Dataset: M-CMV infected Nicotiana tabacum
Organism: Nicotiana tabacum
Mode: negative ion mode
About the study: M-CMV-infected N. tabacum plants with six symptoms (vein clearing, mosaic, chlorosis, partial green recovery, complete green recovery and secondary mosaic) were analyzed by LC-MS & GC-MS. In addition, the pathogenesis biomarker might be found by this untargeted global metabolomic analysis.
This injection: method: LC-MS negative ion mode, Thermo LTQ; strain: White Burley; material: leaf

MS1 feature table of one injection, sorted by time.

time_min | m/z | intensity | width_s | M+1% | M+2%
1.74 | 666.4 | 1.9e3 | 3 | 54 | 25
1.74 | 299.1 | 1.5e3 | 2 | - | -
1.74 | 311.3 | 1.1e3 | 2 | - | -
1.74 | 314.3 | 8.1e2 | 4 | - | -
1.75 | 429.3 | 1.4e3 | 2 | - | -
1.76 | 230.9 | 4.0e3 | 2 | - | -
1.76 | 372.2 | 3.0e3 | 1 | - | -
1.76 | 403.2 | 1.1e3 | 2 | - | -
1.76 | 339.2 | 3.8e3 | 1 | 21 | -
1.77 | 337.1 | 9.1e2 | 2 | - | -
1.78 | 447.4 | 1.6e3 | 3 | 39 | 30
1.79 | 233.0 | 1.6e3 | 3 | - | -
1.79 | 515.2 | 7.6e2 | 5 | - | -
1.80 | 262.3 | 2.3e3 | 3 | - | -
1.80 | 335.1 | 1.3e3 | 2 | - | -
1.80 | 346.3 | 1.3e3 | 3 | - | -
1.80 | 398.1 | 1.1e3 | 2 | - | -
1.80 | 426.3 | 8.0e2 | 3 | - | -
1.80 | 326.0 | 7.2e2 | 2 | - | -
1.81 | 86.4 | 1.7e3 | 6 | - | -
1.81 | 314.2 | 1.6e3 | 3 | - | -
1.81 | 291.1 | 9.9e2 | 3 | - | -
1.81 | 370.2 | 8.2e2 | 2 | - | -
1.81 | 388.6 | 7.8e2 | 2 | - | -
1.81 | 287.1 | 7.7e2 | 5 | - | -
1.81 | 371.1 | 7.6e2 | 7 | - | -
1.81 | 317.4 | 1.8e3 | 3 | - | -
1.81 | 361.2 | 1.4e3 | 2 | - | -
1.81 | 374.9 | 1.0e3 | 2 | - | -
1.82 | 504.3 | 1.8e3 | 2 | - | -
1.83 | 572.2 | 9.0e2 | 3 | - | -
1.85 | 429.4 | 9.5e2 | 3 | - | -
1.85 | 259.1 | 8.4e2 | 9 | - | -
1.85 | 397.0 | 7.5e2 | 4 | - | -
1.85 | 243.1 | 2.2e3 | 2 | - | -
1.85 | 387.4 | 7.0e2 | 5 | - | -
1.86 | 381.1 | 2.7e3 | 3 | - | -
1.88 | 285.0 | 1.4e3 | 3 | - | -
1.88 | 377.1 | 1.0e3 | 2 | - | -
1.89 | 176.9 | 4.0e3 | 2 | - | -
